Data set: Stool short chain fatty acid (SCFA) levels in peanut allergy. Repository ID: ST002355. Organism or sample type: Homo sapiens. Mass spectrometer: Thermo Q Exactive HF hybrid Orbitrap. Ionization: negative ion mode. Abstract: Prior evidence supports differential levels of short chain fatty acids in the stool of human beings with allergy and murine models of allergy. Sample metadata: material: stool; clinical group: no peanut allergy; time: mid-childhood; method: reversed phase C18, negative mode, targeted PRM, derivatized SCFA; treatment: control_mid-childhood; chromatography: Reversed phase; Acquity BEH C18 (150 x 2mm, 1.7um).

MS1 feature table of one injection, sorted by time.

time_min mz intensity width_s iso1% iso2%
8.17 438.016 1.9e5 4 17 -
8.17 323.074 6.5e4 5 - -
8.17 327.032 6.2e4 4 - -
8.17 343.042 4.8e4 4 - -
8.17 260.077 3.9e4 4 - -
8.17 355.170 3.8e4 4 - -
8.17 317.003 3.3e4 4 - -
8.17 182.100 3.0e4 3 - -
8.17 224.212 2.9e4 3 - -
8.17 427.988 2.9e4 5 - -
8.18 224.100 1.9e5 4 - -
8.18 484.179 6.9e4 3 - -
8.18 323.995 6.6e4 13 - -
8.19 349.971 5.7e4 5 - -
8.19 320.065 3.4e4 3 - -
8.19 448.202 1.2e5 3 26 -
8.19 367.010 3.0e4 2 - -
8.20 222.088 1.1e7 4 10 1
8.20 258.065 1.1e6 3 12 33
8.20 268.093 7.7e4 3 - -
8.20 172.940 7.6e4 6 - -
8.20 290.075 5.8e4 4 - -
8.20 486.176 3.1e4 3 - -
8.21 285.084 2.8e5 4 13 -
8.21 170.943 1.4e5 67 - -
8.21 223.085 1.3e5 4 - -
8.21 434.998 3.4e4 4 - -
8.22 458.142 4.2e4 3 31 -
8.23 330.109 7.7e4 3 21 -
8.25 205.839 5.3e4 59 - -
8.26 217.865 3.3e4 63 - -
8.29 207.836 4.9e4 60 - -
8.29 228.160 3.5e4 5 18 -
8.30 325.094 8.8e4 3 20 -
8.31 313.111 5.0e4 5 16 -
8.31 163.896 3.4e4 60 - -
8.31 255.069 3.4e5 9 13 -
8.31 323.056 4.1e4 9 - -
8.36 357.137 1.3e5 24 17 -
8.38 379.193 3.5e4 3 - -
8.39 316.197 1.3e5 3 15 -
8.43 417.116 1.8e5 3 21 -
8.45 343.158 2.8e5 5 20 6
8.47 411.145 3.4e4 6 19 -
8.47 414.091 3.4e4 3 26 -
8.47 300.098 4.9e5 3 18 -
8.47 346.104 3.4e5 3 18 -
8.47 363.094 2.6e5 3 16 -
8.47 336.075 1.6e5 3 17 34
8.47 368.086 5.2e4 3 26 -
8.62 222.051 7.2e4 3 11 -
8.64 456.127 3.6e4 2 20 -
8.65 423.082 9.4e4 3 17 28
8.65 310.160 1.3e5 3 15 -
8.65 379.233 1.0e5 14 22 -
8.65 455.093 4.6e4 3 18 -
8.65 387.105 1.1e6 3 18 2
8.65 211.097 3.5e5 16 - -
8.65 450.101 9.4e4 3 15 -
8.67 212.100 4.3e4 15 - -
8.67 257.103 5.1e4 16 - -
8.68 279.084 7.2e4 15 14 -
8.69 341.142 9.0e4 10 19 7
8.69 329.142 5.7e4 7 18 -
8.77 357.174 1.4e5 8 - -
8.82 263.877 6.9e4 3 9 59
8.82 165.978 6.7e4 3 - -
8.82 327.127 1.0e5 6 18 -
8.85 357.137 1.3e5 14 - -
8.86 213.014 9.1e4 26 - -
8.86 343.121 5.3e4 13 17 -
8.93 401.121 1.9e5 3 17 -
8.93 464.116 3.6e4 3 19 -
8.94 437.098 3.3e4 2 21 36
8.94 313.111 2.9e4 5 21 -
8.96 215.128 2.7e5 4 12 -
8.96 237.110 5.4e4 5 11 -
8.97 334.102 5.3e4 3 15 -
8.97 302.091 3.7e4 3 - -
8.98 266.114 6.9e5 3 12 -
8.98 329.110 6.0e4 3 14 -
9.01 341.142 2.2e5 5 21 5
9.05 355.158 4.5e4 30 - -
9.05 311.096 3.9e4 7 18 -
9.08 401.121 3.9e4 4 20 -
9.09 357.174 1.4e5 6 20 -
9.10 183.004 6.6e4 3 - -
9.11 281.137 3.0e4 4 - -
9.11 245.160 4.0e5 3 12 -
9.11 308.156 3.6e4 3 - -
9.12 171.980 8.6e4 3 - -
9.12 244.154 4.7e4 3 - -
9.13 325.111 7.5e4 4 20 -
9.13 173.977 3.1e4 3 - -
9.16 311.132 1.5e5 7 19 -
9.17 299.099 6.5e4 3 12 -
9.17 272.080 6.3e4 4 16 33
9.18 236.103 8.9e5 3 12 1
9.18 183.004 1.1e5 4 6 -
9.19 355.122 4.4e4 8 - -
9.21 313.165 1.2e5 5 19 -
9.22 342.051 1.1e5 6 - -
9.22 344.048 6.6e4 7 - -
9.22 307.050 3.5e4 3 - -
9.22 372.022 3.3e4 5 - -
9.23 375.223 5.0e4 3 - -
9.24 245.160 7.4e7 4 11 1
9.24 291.166 8.1e5 4 14 -
9.24 491.328 7.9e5 3 22 3
9.24 246.157 7.4e5 4 12 9
9.24 313.148 6.0e5 5 15 -
9.24 490.322 1.8e5 3 - -
9.24 343.137 1.6e5 4 15 -
9.24 390.083 1.4e5 4 15 -
9.24 347.085 8.6e4 4 - -
9.24 282.134 6.8e4 4 - -
9.24 380.054 6.1e4 4 - -
9.24 343.127 5.6e4 4 - -
9.25 281.137 7.6e6 4 13 32
9.25 308.156 1.9e6 5 13 2
9.25 280.131 1.0e6 4 - -
9.25 282.128 3.4e5 4 - -
9.25 458.070 1.6e5 5 19 -
9.25 359.153 1.4e5 5 20 -
9.25 290.159 9.4e4 4 - -
9.25 363.096 8.0e4 4 - -
9.25 335.192 6.4e4 4 - -
9.25 370.025 5.2e4 5 - -
9.25 337.057 3.6e4 5 - -
9.25 264.934 2.9e4 85 - -
9.26 244.154 9.6e6 4 - -
9.26 243.148 1.2e6 4 - -
9.26 307.149 2.7e5 5 - -
9.26 242.176 1.9e5 4 14 -
9.26 312.141 5.6e4 4 - -
9.26 381.135 5.1e4 7 - -
9.26 325.086 3.1e4 4 - -
9.26 489.315 3.1e4 3 - -
9.26 358.147 3.1e4 4 - -
9.26 327.084 2.8e4 4 - -
9.26 279.124 1.2e5 4 - -
9.26 342.131 2.9e4 3 - -
9.27 242.142 1.8e5 4 - -
9.28 170.943 1.3e5 14 - -
9.28 306.143 3.8e4 4 - -
9.29 213.014 4.0e4 1 - -
9.29 198.935 1.7e5 58 - -
9.30 325.111 3.6e4 6 26 -
9.31 272.080 8.4e4 3 14 34
9.31 213.014 3.9e4 14 - -
9.32 236.103 1.1e6 3 12 -
9.32 299.099 6.4e4 3 13 -
9.32 315.123 4.5e4 4 22 -
9.32 205.839 4.3e4 12 - -
9.33 225.149 1.6e5 7 13 -
9.33 207.836 4.1e4 12 - -
9.35 409.090 5.9e4 3 19 -
9.39 331.079 9.5e5 3 14 1
9.39 394.075 2.5e5 3 13 -
9.39 425.161 3.9e4 4 20 -
9.40 357.174 3.3e5 4 19 -
9.40 367.056 1.7e5 3 15 33
9.40 377.085 8.6e4 3 14 -
9.40 399.066 7.8e4 3 16 -
9.40 445.072 3.2e4 3 18 -
9.43 417.116 6.1e4 2 17 -
9.44 427.100 7.2e4 3 22 -
9.45 300.098 2.5e5 3 17 -
9.45 371.153 1.8e5 11 20 6
9.46 355.122 4.1e4 7 - -
9.48 425.161 3.9e4 4 - -
9.49 269.085 6.6e5 5 15 6
9.49 297.128 1.0e5 3 - -
9.50 307.110 4.9e5 4 14 -
9.50 357.174 3.4e5 4 22 5
9.50 355.158 1.2e5 5 27 -
9.50 374.016 6.4e4 4 - -
9.50 338.011 6.3e4 6 - -
9.50 331.019 4.2e4 3 - -
9.50 375.097 3.9e4 4 - -
9.50 275.099 8.1e6 4 13 31
9.50 302.118 2.0e6 5 12 -
9.50 479.252 8.8e5 3 25 4
9.50 285.128 8.1e5 4 17 -
9.50 337.099 1.7e5 3 17 -
9.50 353.115 1.3e5 5 - -
9.50 206.972 1.1e5 44 - -
9.50 337.072 7.6e4 5 - -
9.50 329.154 5.3e4 4 - -
9.50 196.116 3.0e4 3 - -
9.51 239.122 7.8e7 4 12 -
9.51 240.120 7.8e5 4 9 8
9.51 452.032 2.3e5 4 21 -
9.51 357.058 1.1e5 3 - -
9.51 341.047 8.1e4 4 - -
9.51 337.090 6.2e4 4 - -
9.51 274.093 4.5e4 3 - -
9.51 303.115 3.8e4 3 - -
9.51 278.093 3.7e4 2 - -
9.51 257.139 3.1e4 5 - -
9.52 384.045 1.7e5 3 10 -
9.52 343.043 3.7e4 4 - -
9.52 299.132 3.7e4 4 - -
9.52 353.103 3.2e4 3 - -
9.52 337.021 3.1e4 5 - -
9.52 238.116 3.5e5 4 - -
9.52 336.013 1.1e5 6 - -
9.52 276.096 7.5e4 4 - -
9.52 363.987 6.3e4 5 - -
9.52 369.185 4.3e4 4 - -
9.53 365.984 3.8e4 5 - -
9.53 476.234 2.9e4 3 - -
9.53 272.080 1.5e5 3 19 37
9.54 236.104 1.7e6 4 11 -
9.54 299.099 4.6e4 3 - -
9.54 329.233 3.1e4 3 - -
9.55 170.943 1.2e5 78 - -
9.55 311.132 2.2e5 7 - -
9.57 256.072 4.5e4 3 18 -
9.57 266.130 2.8e4 3 - -
9.57 312.135 6.5e4 4 10 -
9.60 341.142 7.9e4 10 - -
9.62 252.923 3.9e4 4 - -
9.63 241.144 1.1e5 8 16 -
9.63 250.926 6.3e4 4 - -
9.65 239.128 3.2e4 6 - -
9.68 437.275 6.5e4 13 - -
9.74 343.158 1.3e5 5 19 -
9.75 192.040 6.6e4 3 - -
9.78 222.051 4.7e4 3 - -
9.82 171.980 2.0e5 3 6 32
9.82 299.159 4.7e4 18 - -
9.85 328.166 7.3e4 14 8 -
9.86 327.163 4.1e5 15 - -
9.86 333.084 1.8e5 3 17 -
9.87 270.088 1.4e6 3 15 1
9.87 306.065 1.2e5 3 16 34
9.87 338.075 3.1e4 4 - -
9.89 371.153 1.7e5 8 18 6
9.93 297.245 2.9e4 3 - -
9.94 341.142 5.9e4 6 22 -
9.95 207.836 5.0e4 87 - -
9.95 297.061 3.1e4 8 17 -
9.97 229.144 2.3e5 4 14 -
9.97 251.126 4.8e4 4 - -
9.97 345.155 3.4e4 5 27 -
9.98 329.175 6.6e4 3 25 -
10.05 393.135 3.2e4 5 20 -
10.06 210.095 4.6e4 4 - -
10.08 443.095 5.5e4 3 24 -
10.08 202.019 7.6e4 1 - -
10.08 188.951 3.3e4 12 - -
10.09 356.161 4.9e4 5 - -
10.09 305.118 3.2e4 3 - -
10.09 297.062 2.8e4 3 - -
10.10 164.045 2.0e6 4 8 -
10.10 200.022 2.9e5 4 7 -
10.10 210.051 1.8e5 4 9 -
10.10 395.150 4.5e4 21 24 -
10.10 340.823 3.4e4 5 - -
10.11 355.158 2.8e5 4 - -
10.11 184.915 1.3e5 135 - -
10.11 343.122 3.5e4 8 20 -
10.11 423.146 3.2e4 4 20 -
10.11 297.245 2.9e4 2 - -
10.13 379.079 8.4e4 3 19 -
10.15 325.165 2.3e5 4 19 -
10.16 265.148 3.5e5 18 - -
10.16 333.135 3.3e4 19 - -
10.18 357.108 3.4e4 51 - -
10.19 355.111 9.2e4 56 - -
10.19 255.106 4.0e4 5 - -
10.20 423.099 2.9e4 50 - -
10.20 365.140 5.6e5 55 - -
10.20 433.127 1.4e5 52 - -
10.20 427.110 6.3e4 47 - -
10.20 266.151 4.6e4 18 - -
10.20 382.130 4.0e4 43 - -
10.21 206.056 6.6e4 3 13 -
10.21 325.111 4.6e4 5 - -
10.21 367.136 2.8e4 39 - -
10.22 298.156 8.8e5 55 - -
10.23 299.148 2.4e5 54 18 -
10.23 366.143 9.8e4 54 - -
10.23 206.972 8.2e4 17 - -
10.24 297.152 5.4e6 55 - -
10.24 299.159 5.8e4 37 - -
10.25 313.148 5.6e5 4 19 5
10.25 198.935 1.1e5 21 - -
10.25 381.135 6.5e4 4 18 11
10.25 166.050 3.1e4 21 - -
10.27 216.965 1.6e6 3 6 31
10.28 297.245 3.7e4 4 - -
10.32 357.137 9.5e4 14 - -
10.33 329.175 6.6e5 3 21 2
10.33 397.163 3.5e5 3 22 2
10.33 375.181 2.7e5 3 24 -
10.33 465.150 9.9e4 3 28 -
10.33 459.133 3.8e4 3 31 -
10.33 213.149 3.6e4 7 - -
10.33 387.134 3.5e4 3 22 32
10.33 425.163 2.9e4 3 - -
10.35 262.913 6.9e4 3 - -
10.37 173.117 3.4e4 6 - -
10.38 355.194 1.3e5 14 23 -
10.41 420.167 5.7e4 3 24 -
10.43 243.160 5.5e4 3 20 -
10.45 319.155 3.7e4 3 18 -
10.48 206.972 8.1e4 40 - -
10.52 369.137 5.0e4 6 - -
10.52 371.189 4.3e4 3 25 -
10.52 325.148 4.1e5 7 18 5
10.52 393.135 4.6e4 6 19 -
10.55 449.122 6.3e4 4 - -
10.56 313.147 2.5e6 4 17 5
10.56 381.135 2.5e5 4 19 5
10.56 371.106 4.0e4 4 19 32
10.60 250.119 6.2e4 3 16 -
10.61 227.128 4.5e4 4 14 -
10.61 283.101 9.0e5 4 - -
10.61 351.088 8.7e4 4 16 -
10.61 495.317 5.0e4 13 25 -
10.61 285.096 4.1e4 4 - -
10.61 243.160 3.9e4 4 - -
10.63 284.104 1.6e5 5 - -
10.65 382.135 2.8e4 3 - -
10.65 309.170 1.3e5 4 18 -
10.65 359.150 1.1e5 3 22 -
10.65 198.935 1.0e5 10 - -
10.65 311.132 8.8e4 15 21 -
10.65 314.147 8.1e4 3 - -
10.67 265.181 3.3e4 4 18 -
10.72 211.097 8.2e4 4 13 -
10.73 422.183 5.3e4 3 24 -
10.74 250.119 2.5e6 3 13 1
10.74 286.096 2.1e5 3 13 32
10.74 313.115 2.0e5 4 13 -
10.75 296.125 3.5e4 3 - -
10.75 251.116 3.0e4 3 - -
10.78 216.965 1.2e5 3 - -
10.78 218.962 4.3e4 3 - -
10.79 357.174 1.2e5 5 - -
10.79 199.076 5.2e4 3 19 -
10.84 236.067 1.4e5 3 11 -
10.85 187.133 4.2e4 4 - -
10.86 285.207 3.2e4 4 - -
10.86 193.086 4.0e4 5 - -
10.91 345.170 1.8e5 3 22 -
10.91 391.176 1.1e5 3 24 -
10.91 385.169 2.8e4 4 - -
10.91 413.158 6.7e4 3 - -
10.92 243.160 2.5e5 3 16 -
10.92 265.142 4.9e4 3 - -
10.93 447.134 6.8e4 3 25 -
10.96 206.056 2.4e5 3 - -
10.96 299.159 6.1e4 4 - -
10.96 269.053 3.4e4 3 - -
10.97 207.060 3.0e4 3 - -
